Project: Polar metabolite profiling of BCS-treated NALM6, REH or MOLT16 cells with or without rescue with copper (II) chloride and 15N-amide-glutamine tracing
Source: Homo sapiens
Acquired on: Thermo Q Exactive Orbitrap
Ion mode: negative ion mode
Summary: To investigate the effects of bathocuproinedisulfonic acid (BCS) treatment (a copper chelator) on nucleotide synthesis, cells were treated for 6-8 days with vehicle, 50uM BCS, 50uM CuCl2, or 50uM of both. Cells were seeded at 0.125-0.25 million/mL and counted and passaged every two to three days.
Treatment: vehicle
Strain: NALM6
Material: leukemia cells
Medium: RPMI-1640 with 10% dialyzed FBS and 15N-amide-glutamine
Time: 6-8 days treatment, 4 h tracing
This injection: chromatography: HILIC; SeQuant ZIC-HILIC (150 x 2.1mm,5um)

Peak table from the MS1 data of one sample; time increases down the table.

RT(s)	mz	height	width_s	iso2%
494	246.063	3.3e5	11	-
494	103.001	2.7e5	9	-
494	176.058	2.2e5	12	-
494	345.076	1.8e5	7	-
494	354.069	1.7e5	4	-
494	395.045	1.7e5	19	-
494	339.064	1.7e5	11	-
494	101.061	1.5e5	30	-
494	297.047	1.3e5	6	-
494	383.065	1.3e5	7	-
495	365.013	2.1e5	15	-
496	349.040	1.8e6	16	3
496	153.032	3.1e5	36	-
496	258.023	2.4e5	11	-
496	171.104	1.5e5	18	-
497	165.048	3.3e5	7	-
497	351.055	3.0e5	12	-
497	396.972	1.5e5	3	-
499	184.962	2.2e5	12	-
499	247.027	1.4e5	9	-
499	235.047	1.3e5	4	-
500	293.069	2.2e5	11	-
500	341.019	2.5e6	4	5
500	263.058	2.5e6	4	-
500	101.025	2.4e6	18	-
500	245.044	2.3e6	10	-
500	355.052	2.2e6	4	5
500	299.062	1.7e6	4	-
500	104.008	1.6e6	13	-
500	117.021	1.6e6	18	-
500	316.991	1.6e6	8	7
500	339.074	1.5e6	8	-
500	313.024	1.5e6	3	-
500	143.000	1.4e6	6	-
500	369.014	1.4e6	12	-
500	71.014	1.1e6	6	-
500	329.073	1.0e6	9	8
500	353.054	7.2e5	4	-
500	271.067	7.2e5	4	-
500	229.977	7.2e5	3	-
500	487.040	6.6e5	3	-
500	211.002	6.6e5	12	-
500	88.041	6.4e5	16	-
500	418.996	5.6e5	3	-
500	341.975	5.2e5	3	-
500	185.970	4.3e5	6	-
500	249.043	4.3e5	3	-
500	213.983	3.8e5	68	-
500	100.041	3.7e5	65	-
500	338.078	3.7e5	9	-
500	459.046	3.7e5	3	-
500	101.005	3.6e5	7	-
500	343.034	3.6e5	5	-
500	391.001	3.4e5	3	-
500	174.014	3.3e5	24	-
500	515.036	3.1e5	3	-
500	371.029	3.0e5	10	-
500	189.042	2.8e5	15	-
500	105.009	2.8e5	15	-
500	295.013	2.8e5	4	-
500	239.005	2.6e5	5	-
500	103.032	2.5e5	12	-
500	291.084	2.3e5	10	-
500	185.010	2.2e5	10	-
500	535.053	2.2e5	3	-
500	72.993	2.2e5	7	-
500	157.013	2.2e5	9	-
500	353.037	2.0e5	4	-
500	102.977	2.0e5	13	-
500	118.053	2.0e5	12	-
500	373.062	2.0e5	6	-
500	192.989	1.9e5	9	-
500	357.068	1.8e5	4	-
500	352.070	1.6e5	7	-
500	394.009	1.6e5	11	-
500	354.069	1.6e5	5	-
500	351.003	1.5e5	6	-
500	325.059	1.3e5	10	-
501	321.045	6.7e5	14	-
501	255.234	2.6e6	3	-
501	283.265	1.3e6	3	-
501	293.050	3.2e5	7	-
501	664.119	2.8e5	9	-
501	275.003	1.5e5	16	-
503	315.034	1.5e5	25	-
504	91.030	1.3e5	7	-
506	281.052	1.8e6	6	1
506	135.039	7.9e5	9	-
506	160.993	7.7e5	12	-
506	263.041	3.2e5	16	-
506	343.052	2.2e5	3	-
506	334.058	1.7e5	16	-
507	305.016	2.8e5	10	-
507	158.995	2.6e5	7	-
507	152.997	1.7e5	6	-
507	238.979	1.5e5	6	-
507	116.037	1.4e5	7	-
509	331.029	3.3e5	10	-
509	348.058	3.0e5	12	-
509	286.057	3.0e5	6	-
509	350.054	2.7e5	10	-
509	122.026	2.1e5	13	-
512	362.042	2.4e6	4	-
512	144.008	2.3e6	12	-
512	288.041	1.5e6	4	-
512	365.993	1.5e6	3	-
512	351.038	1.4e6	4	-
512	344.031	1.3e6	9	-
512	316.036	9.6e5	6	-
512	323.043	9.1e5	4	18
512	298.026	8.9e5	7	-
512	313.018	8.6e5	7	37
512	319.048	7.9e5	4	-
512	381.049	6.6e5	12	-
512	316.068	6.0e5	6	-
512	249.026	5.9e5	9	-
512	375.998	5.8e5	4	-
512	235.047	5.6e5	6	-
512	222.993	5.5e5	4	-
512	277.057	5.5e5	19	-
512	333.028	4.8e5	5	-
512	112.990	4.6e5	15	-
512	247.047	4.4e5	19	-
512	311.063	4.2e5	4	-
512	390.049	3.9e5	6	-
512	378.037	3.8e5	4	-
512	406.044	3.6e5	10	-
512	409.099	3.3e5	4	-
512	361.023	3.1e5	6	-
512	349.058	2.8e5	4	-
512	378.049	2.7e5	12	-
512	322.047	2.6e5	4	-
512	297.007	2.6e5	4	-
512	366.057	2.5e5	4	-
512	378.998	2.4e5	4	-
512	358.040	2.4e5	6	-
512	449.075	2.2e5	4	-
512	435.059	2.2e5	6	-
512	423.005	2.2e5	4	-
512	407.064	2.1e5	4	-
512	423.041	2.1e5	4	-
512	349.023	2.1e5	4	-
512	277.944	2.0e5	4	-
512	344.043	1.9e5	6	-
512	380.053	1.8e5	12	-
512	477.070	1.8e5	4	-
512	367.016	1.8e5	6	-
512	360.039	1.7e5	7	-
512	441.016	1.7e5	4	-
512	139.025	1.7e5	7	-
512	302.052	1.7e5	13	-
512	331.068	1.6e5	4	-
512	509.015	1.6e5	4	-
512	463.055	1.5e5	4	-
512	273.043	1.5e5	6	-
512	405.048	1.5e5	6	-
512	224.942	1.4e5	3	-
512	375.038	1.4e5	4	-
512	257.031	1.4e5	4	-
512	229.036	1.4e5	4	-
512	398.058	1.4e5	4	-
512	445.044	1.4e5	9	-
513	202.974	1.1e6	10	-
513	195.812	1.0e6	22	-
513	145.004	9.4e5	12	-
513	350.976	6.9e5	4	-
513	174.042	5.3e5	22	-
513	364.991	5.1e5	4	-
513	160.026	4.6e5	15	-
513	229.987	4.0e5	3	-
513	291.053	4.0e5	2	-
513	86.001	3.9e5	10	-
513	586.993	3.6e5	4	-
513	380.065	3.3e5	4	-
513	204.971	2.7e5	10	-
513	301.038	2.4e5	6	-
513	379.069	2.3e5	4	-
513	276.988	2.0e5	4	-
513	166.016	1.9e5	12	-
513	383.064	1.8e5	4	-
513	277.038	1.7e5	4	-
513	408.047	1.5e5	9	-
513	328.992	1.5e5	6	-
513	259.027	1.5e5	4	-
513	232.047	1.5e5	6	-
513	292.068	1.4e5	4	-
513	347.043	1.4e5	12	-
513	230.068	1.4e5	4	-
515	201.042	2.4e5	21	-
515	312.011	1.7e5	6	-
515	296.016	1.6e5	4	-
516	183.008	4.8e5	13	-
516	405.030	3.3e5	8	-
516	359.024	2.5e5	9	-
516	289.030	1.6e5	4	-
518	105.020	2.5e6	30	-
518	214.997	2.0e6	10	-
518	390.037	2.0e6	5	-
518	208.987	1.9e6	21	-
518	116.009	1.2e6	10	-
